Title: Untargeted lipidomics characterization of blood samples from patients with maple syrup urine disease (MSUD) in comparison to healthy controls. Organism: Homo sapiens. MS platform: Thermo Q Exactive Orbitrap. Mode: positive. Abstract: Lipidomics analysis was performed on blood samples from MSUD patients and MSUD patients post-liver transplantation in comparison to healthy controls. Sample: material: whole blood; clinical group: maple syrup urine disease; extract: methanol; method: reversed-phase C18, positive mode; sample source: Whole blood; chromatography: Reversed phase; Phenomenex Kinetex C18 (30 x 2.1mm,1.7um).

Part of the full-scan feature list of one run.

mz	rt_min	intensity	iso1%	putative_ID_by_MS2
947.787	3.53	4.9e5	-
506.420	3.53	3.0e5	35
149.023	3.53	2.4e5	-	C8H5O3+
872.768	3.55	3.9e7	62
898.783	3.55	2.1e7	62
796.737	3.55	2.2e6	50
861.772	3.55	1.7e6	-
153.139	3.55	1.4e6	10	C9H17N2+
834.753	3.55	1.4e6	62
948.798	3.55	1.0e6	73
887.785	3.55	8.6e5	-
913.795	3.55	7.6e5	-
942.843	3.55	5.6e5	-
420.319	3.55	3.7e5	-
520.436	3.55	2.6e5	38	C32H58NO4+
167.154	3.55	2.6e5	-
968.863	3.55	2.4e5	-	C62H114NO6+
284.972	3.55	2.3e5	-
875.787	3.57	5.7e7	-
848.768	3.57	3.2e7	58
900.798	3.57	2.7e7	60
924.798	3.57	6.8e6	64
822.752	3.57	6.5e6	58	TG 48:1, C51H96O6 [M+NH4]+
944.861	3.57	1.5e6	64
915.811	3.57	1.3e6	-
810.752	3.57	1.2e6	51
958.877	3.57	9.8e5	-
950.813	3.57	9.5e5	68
895.712	3.57	8.4e5	-
879.737	3.57	6.4e5	-
169.170	3.57	6.4e5	-
918.845	3.57	6.1e5	-
183.186	3.57	5.5e5	-	C11H23N2+
601.518	3.57	4.1e5	-
941.824	3.57	4.0e5	-
575.502	3.57	4.0e5	-
970.877	3.57	3.7e5	-
602.521	3.57	2.6e5	-
691.620	3.59	5.9e6	-
862.783	3.59	2.7e6	58	TG 51:2, C54H100O6 [M+NH4]+
889.800	3.59	1.3e6	-
225.209	3.59	1.2e6	11
501.408	3.59	7.1e5	30
239.224	3.59	6.8e5	-
211.193	3.59	6.7e5	-
837.770	3.59	5.7e5	-
487.392	3.59	4.6e5	32
529.440	3.59	4.3e5	35
932.861	3.59	4.2e5	-
155.154	3.59	3.9e5	13
482.405	3.59	2.7e5	-	C25H56NO7+
197.201	3.59	2.5e5	-
369.351	3.61	2.9e7	30	C27H45+
903.818	3.61	1.6e7	40
946.876	3.61	1.0e6	66
917.827	3.61	9.9e5	-
960.891	3.61	7.8e5	64
577.518	3.61	7.8e5	43
515.425	3.61	7.1e5	33
838.782	3.61	6.5e5	55
693.633	3.61	6.4e5	-
603.534	3.61	5.9e5	-
865.802	3.61	5.3e5	47
897.726	3.61	4.8e5	-
972.892	3.61	4.0e5	-
881.752	3.61	3.9e5	65
161.132	3.61	3.6e5	-	C12H17+
147.117	3.61	3.1e5	-
934.875	3.61	2.9e5	46
243.210	3.61	2.7e5	-
920.859	3.61	2.7e5	80
986.907	3.61	2.4e5	-
879.814	3.63	3.6e6	-
1319.231	3.63	1.8e6	81
890.815	3.63	1.6e6	67	TG 53:2, C56H104O6 [M+NH4]+
1318.216	3.63	1.3e6	-
1291.198	3.63	3.9e5	-
907.846	3.68	4.5e5	46
256.263	3.83	8.8e5	17	C16H34NO+
284.295	3.83	5.9e5	19
161.045	4.75	4.7e5	6
132.138	4.77	3.2e5	8
323.098	4.77	2.9e5	12
345.079	4.79	7.8e5	14
199.001	4.79	4.2e5	-
244.140	4.79	4.1e5	-
263.171	4.79	4.0e5	16
203.113	4.79	3.7e5	-
184.082	4.79	3.3e5	-
261.181	4.79	3.0e5	-
200.060	4.79	2.6e5	-
139.988	4.79	2.4e5	-
146.165	4.81	2.7e5	-	spermidine, C7H19N3 [M+H]+
277.176	4.86	1.9e6	-
